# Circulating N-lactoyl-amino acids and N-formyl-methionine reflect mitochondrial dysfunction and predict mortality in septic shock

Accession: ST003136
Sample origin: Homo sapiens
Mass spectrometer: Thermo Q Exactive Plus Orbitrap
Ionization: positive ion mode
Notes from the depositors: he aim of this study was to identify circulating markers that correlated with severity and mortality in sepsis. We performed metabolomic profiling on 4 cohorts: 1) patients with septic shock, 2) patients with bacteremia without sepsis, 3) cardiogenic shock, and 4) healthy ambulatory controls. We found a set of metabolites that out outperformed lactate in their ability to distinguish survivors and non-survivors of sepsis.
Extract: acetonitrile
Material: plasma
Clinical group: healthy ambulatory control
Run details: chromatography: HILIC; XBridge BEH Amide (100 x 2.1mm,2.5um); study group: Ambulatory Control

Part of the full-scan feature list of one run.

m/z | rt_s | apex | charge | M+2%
383.057 | 289 | 5.4e4 | - | -
144.009 | 289 | 5.4e4 | - | -
494.078 | 289 | 5.0e4 | - | -
146.980 | 289 | 3.6e4 | - | -
196.023 | 290 | 7.7e5 | - | -
316.982 | 290 | 4.5e5 | - | -
391.101 | 290 | 3.8e5 | - | -
118.044 | 290 | 2.4e5 | - | -
201.984 | 290 | 1.9e5 | - | -
110.060 | 290 | 1.6e5 | - | -
279.084 | 290 | 1.6e5 | - | -
407.075 | 290 | 1.3e5 | - | -
390.105 | 290 | 1.3e5 | - | -
337.109 | 290 | 1.2e5 | - | -
221.075 | 290 | 1.1e5 | - | -
187.107 | 290 | 9.5e4 | - | -
124.039 | 290 | 8.8e4 | - | -
169.058 | 290 | 8.1e4 | - | -
319.062 | 290 | 7.9e4 | - | -
101.071 | 290 | 7.6e4 | - | -
170.092 | 290 | 7.3e4 | - | -
181.046 | 290 | 6.3e4 | - | -
223.966 | 290 | 6.0e4 | - | -
137.046 | 290 | 5.8e4 | - | -
329.005 | 290 | 3.9e4 | - | -
408.179 | 290 | 3.3e4 | - | -
420.014 | 292 | 5.8e5 | - | -
157.097 | 292 | 2.4e5 | - | -
162.050 | 292 | 2.2e5 | - | -
118.096 | 292 | 1.7e5 | - | -
73.078 | 292 | 1.5e5 | - | -
159.113 | 292 | 1.5e5 | - | -
307.095 | 292 | 1.5e5 | - | -
150.000 | 292 | 1.5e5 | - | -
422.010 | 292 | 8.6e4 | - | -
120.016 | 292 | 7.2e4 | - | -
77.006 | 292 | 6.8e4 | - | -
784.581 | 292 | 6.8e4 | - | -
90.037 | 292 | 6.3e4 | - | -
147.113 | 292 | 6.0e4 | - | -
141.041 | 292 | 5.1e4 | - | -
496.339 | 292 | 4.6e4 | - | -
103.087 | 292 | 4.6e4 | - | -
135.080 | 292 | 4.2e4 | - | -
186.076 | 292 | 3.5e4 | - | -
392.287 | 292 | 3.1e4 | - | -
80.049 | 293 | 5.4e5 | - | -
74.024 | 293 | 5.1e5 | - | -
218.150 | 293 | 3.9e5 | - | -
545.029 | 293 | 3.8e5 | - | -
273.018 | 293 | 3.6e5 | - | -
758.569 | 293 | 2.6e5 | 1 | -
118.094 | 293 | 2.1e5 | - | -
212.103 | 293 | 2.0e5 | - | -
115.061 | 293 | 2.0e5 | - | -
98.035 | 293 | 2.0e5 | - | -
817.040 | 293 | 1.8e5 | - | -
155.081 | 293 | 1.5e5 | - | -
315.127 | 293 | 1.2e5 | - | -
692.025 | 293 | 1.0e5 | - | -
660.050 | 293 | 9.9e4 | - | -
557.124 | 293 | 9.7e4 | - | -
337.142 | 293 | 8.9e4 | - | -
482.522 | 293 | 8.7e4 | - | -
556.020 | 293 | 7.2e4 | - | -
103.050 | 293 | 7.1e4 | - | -
73.028 | 293 | 6.2e4 | - | -
808.581 | 293 | 5.6e4 | - | -
121.094 | 293 | 5.0e4 | - | -
194.102 | 293 | 4.5e4 | - | -
176.092 | 293 | 4.2e4 | - | -
262.165 | 294 | 7.1e5 | 1 | -
493.130 | 294 | 6.6e5 | 1 | -
795.058 | 294 | 3.4e5 | 1 | 24
130.050 | 294 | 3.2e5 | - | -
618.144 | 294 | 3.0e5 | - | -
648.062 | 294 | 2.9e5 | 1 | 13
127.021 | 294 | 2.8e5 | - | -
118.129 | 294 | 2.7e5 | - | -
501.065 | 294 | 2.4e5 | - | -
585.554 | 294 | 2.3e5 | - | -
596.546 | 294 | 2.0e5 | 1 | -
143.048 | 294 | 1.9e5 | - | -
376.051 | 294 | 1.8e5 | - | -
104.082 | 294 | 1.7e5 | - | -
140.071 | 294 | 1.6e5 | - | -
400.028 | 294 | 1.6e5 | - | -
743.159 | 294 | 1.5e5 | - | -
228.098 | 294 | 1.4e5 | - | -
534.038 | 294 | 1.3e5 | 1 | -
659.053 | 294 | 1.3e5 | - | -
626.079 | 294 | 1.3e5 | - | -
786.598 | 294 | 9.9e4 | - | -
137.027 | 294 | 9.8e4 | - | -
368.115 | 294 | 7.8e4 | - | -
96.081 | 294 | 7.4e4 | - | -
471.531 | 294 | 7.4e4 | - | -
188.092 | 294 | 6.8e4 | - | -
188.128 | 294 | 6.6e4 | - | -
765.139 | 294 | 6.5e4 | - | -
920.073 | 294 | 6.3e4 | - | -
283.082 | 294 | 5.9e4 | - | -
533.111 | 294 | 5.9e4 | - | -
783.571 | 294 | 5.7e4 | - | -
93.021 | 294 | 5.1e4 | - | -
460.540 | 294 | 5.0e4 | - | -
145.061 | 294 | 4.2e4 | - | -
261.057 | 294 | 3.8e4 | - | -
108.011 | 295 | 6.6e5 | - | -
294.154 | 295 | 5.8e5 | - | -
300.174 | 295 | 4.7e5 | - | -
218.092 | 295 | 2.7e5 | - | -
145.133 | 295 | 2.4e5 | - | -
670.044 | 295 | 2.1e5 | - | -
127.019 | 295 | 1.5e5 | - | -
134.081 | 295 | 1.1e5 | - | -
607.536 | 295 | 1.0e5 | - | -
120.102 | 295 | 9.4e4 | - | -
253.032 | 295 | 9.3e4 | - | -
743.541 | 295 | 7.4e4 | 1 | -
175.053 | 295 | 6.3e4 | - | -
90.055 | 295 | 6.1e4 | - | -
196.072 | 295 | 5.2e4 | - | -
316.136 | 296 | 6.3e5 | - | -
322.156 | 296 | 6.3e5 | - | -
167.048 | 296 | 4.2e5 | - | -
381.105 | 296 | 3.1e5 | - | -
114.055 | 296 | 2.9e5 | - | -
171.076 | 296 | 2.6e5 | - | -
163.978 | 296 | 1.9e5 | - | -
618.527 | 296 | 9.8e4 | - | -
197.053 | 296 | 7.8e4 | - | -
132.065 | 296 | 7.1e4 | - | -
441.996 | 298 | 3.6e5 | - | -
295.000 | 298 | 2.8e5 | - | -
104.992 | 298 | 2.3e5 | - | -
397.079 | 298 | 2.2e5 | - | -
174.112 | 298 | 2.1e5 | - | -
588.993 | 298 | 1.5e5 | - | -
208.138 | 298 | 1.1e5 | - | -
244.111 | 298 | 1.1e5 | - | -
332.110 | 298 | 8.6e4 | - | -
338.130 | 298 | 7.6e4 | - | -
149.007 | 298 | 7.0e4 | - | -
145.049 | 299 | 6.6e5 | - | -
316.982 | 299 | 3.8e5 | - | -
185.960 | 299 | 3.7e5 | - | -
206.135 | 299 | 3.2e5 | - | -
463.979 | 299 | 3.2e5 | - | -
100.112 | 299 | 2.9e5 | - | -
321.201 | 299 | 2.2e5 | - | -
82.065 | 299 | 2.0e5 | - | -
410.063 | 299 | 1.5e5 | - | -
208.139 | 299 | 1.5e5 | - | -
230.133 | 299 | 8.1e4 | - | -
147.121 | 299 | 7.2e4 | - | -
279.133 | 299 | 5.0e4 | - | -
188.176 | 300 | 2.0e5 | - | -
230.152 | 300 | 1.3e5 | - | -
128.107 | 300 | 1.2e5 | - | -
246.094 | 301 | 5.9e5 | - | -
116.064 | 301 | 5.5e5 | - | -
252.115 | 301 | 5.3e5 | - | -
204.222 | 301 | 2.7e5 | - | -
152.068 | 301 | 2.0e5 | - | -
224.113 | 301 | 1.4e5 | - | -
419.103 | 301 | 1.0e5 | - | -
162.112 | 302 | 6.4e5 | - | -
233.063 | 302 | 4.6e5 | - | -
197.090 | 302 | 2.7e5 | - | -
251.136 | 302 | 1.9e5 | - | -
208.094 | 302 | 1.7e5 | - | -
299.085 | 302 | 1.4e5 | - | -
95.060 | 302 | 1.4e5 | - | -
153.064 | 302 | 1.4e5 | - | -
105.037 | 302 | 1.0e5 | - | -
71.073 | 302 | 6.1e4 | - | -
175.108 | 303 | 8.2e5 | - | -
200.035 | 303 | 7.9e5 | - | -
195.074 | 303 | 6.3e5 | - | -
158.092 | 303 | 5.5e5 | - | -
134.092 | 303 | 4.7e5 | - | -
199.069 | 303 | 4.7e5 | - | -
131.081 | 303 | 4.5e5 | - | -
204.030 | 303 | 4.4e5 | - | -
157.097 | 303 | 3.2e5 | - | -
359.124 | 303 | 3.1e5 | - | -
226.068 | 303 | 2.9e5 | - | -
408.073 | 303 | 2.3e5 | - | -
231.134 | 303 | 2.3e5 | - | -
176.128 | 303 | 2.1e5 | - | -
414.093 | 303 | 2.0e5 | - | -
98.060 | 303 | 1.9e5 | - | -
225.067 | 303 | 1.8e5 | - | -
228.010 | 303 | 1.5e5 | - | -
359.135 | 303 | 1.5e5 | - | -
501.198 | 303 | 1.2e5 | - | -
175.119 | 303 | 1.0e5 | - | -
127.086 | 303 | 8.8e4 | - | -
394.152 | 303 | 8.0e4 | - | -
